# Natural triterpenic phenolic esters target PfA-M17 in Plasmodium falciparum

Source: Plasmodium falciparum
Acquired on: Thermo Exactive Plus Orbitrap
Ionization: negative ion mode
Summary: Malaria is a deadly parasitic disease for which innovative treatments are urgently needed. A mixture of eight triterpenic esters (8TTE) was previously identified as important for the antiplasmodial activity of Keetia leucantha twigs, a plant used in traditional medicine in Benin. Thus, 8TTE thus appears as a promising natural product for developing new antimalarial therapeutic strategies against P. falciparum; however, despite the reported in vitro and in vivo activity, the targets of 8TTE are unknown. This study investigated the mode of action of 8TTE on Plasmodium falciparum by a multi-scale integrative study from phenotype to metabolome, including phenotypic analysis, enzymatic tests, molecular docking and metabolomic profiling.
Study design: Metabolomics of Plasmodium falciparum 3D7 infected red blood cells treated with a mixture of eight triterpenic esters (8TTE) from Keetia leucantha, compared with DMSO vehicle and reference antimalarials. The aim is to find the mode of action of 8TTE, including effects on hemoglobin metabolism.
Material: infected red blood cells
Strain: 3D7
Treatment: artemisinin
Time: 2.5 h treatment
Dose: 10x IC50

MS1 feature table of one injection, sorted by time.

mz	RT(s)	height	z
331.227	1211	9.9e5	-
311.269	1211	7.7e5	-
624.493	1211	7.5e5	-
255.207	1211	6.6e5	-
460.330	1211	6.0e5	-
268.227	1211	5.4e5	-
400.232	1211	4.8e5	-
499.373	1211	4.8e5	-
329.279	1211	4.6e5	-
411.358	1211	4.5e5	-
323.269	1211	4.5e5	-
345.274	1211	4.3e5	-
566.477	1211	4.0e5	-
565.420	1211	3.9e5	-
567.436	1211	3.8e5	-
435.285	1212	2.6e6	1
509.357	1212	1.8e6	1
622.477	1212	1.4e6	1
376.230	1212	1.4e6	-
350.280	1212	8.7e5	-
410.290	1212	7.8e5	-
429.368	1212	7.1e5	-
441.404	1212	5.9e5	-
424.353	1212	5.4e5	-
584.425	1212	5.1e5	-
464.300	1212	4.9e5	-
306.183	1212	4.5e5	-
503.393	1212	4.4e5	-
424.305	1212	4.0e5	-
375.264	1212	2.7e6	1
262.180	1212	1.8e6	-
375.234	1212	6.6e5	-
541.420	1212	6.5e5	-
610.477	1212	3.9e5	-
550.420	1212	3.9e5	-
362.232	1212	3.8e5	-
291.197	1212	3.8e5	-
422.290	1213	2.5e6	1
640.488	1213	1.4e6	1
482.358	1213	6.3e5	-
429.295	1213	3.9e6	1
537.425	1213	3.7e6	1
465.368	1213	3.6e6	1
380.243	1213	2.0e6	1
405.251	1213	1.9e6	1
405.274	1213	1.7e6	1
390.264	1213	1.6e6	1
526.457	1213	1.6e6	1
347.233	1213	1.4e6	1
570.446	1213	1.1e6	1
398.290	1213	1.0e6	-
330.263	1213	7.4e5	-
447.321	1213	7.0e5	-
356.279	1213	6.0e5	-
708.514	1213	5.3e5	-
491.287	1213	4.8e5	-
368.290	1213	4.4e5	-
706.535	1213	3.9e5	-
412.288	1214	2.2e6	-
412.269	1214	2.2e6	1
277.227	1214	8.9e5	-
580.467	1214	4.6e5	-
339.300	1214	8.1e5	-
596.425	1214	5.5e5	-
408.274	1215	3.0e6	1
334.237	1215	2.4e6	-
401.300	1215	2.3e6	1
473.277	1215	1.8e6	1
386.290	1215	1.1e6	-
493.363	1215	8.8e5	1
497.321	1215	7.8e5	-
550.482	1215	6.3e5	-
362.253	1215	6.2e5	-
408.310	1215	5.2e5	-
456.387	1215	5.1e5	-
593.524	1215	4.6e5	-
384.285	1215	4.5e5	-
497.394	1215	4.3e5	-
566.451	1215	3.9e5	-
350.232	1215	3.9e6	1
326.223	1215	3.4e6	1
302.188	1215	2.9e6	1
345.230	1215	2.7e6	1
346.201	1215	2.7e6	1
326.243	1215	2.5e6	1
437.300	1215	1.8e6	1
554.524	1215	1.7e6	1
400.324	1215	1.4e6	-
455.311	1215	1.4e6	1
410.253	1215	1.3e6	1
310.238	1215	1.2e6	-
444.306	1215	7.2e5	-
515.332	1215	6.7e5	-
459.367	1215	6.1e5	-
326.275	1215	5.8e5	-
360.252	1215	5.5e5	-
326.071	1215	4.6e5	-
360.273	1215	4.3e5	-
496.410	1215	4.0e5	-
522.451	1216	6.8e5	-
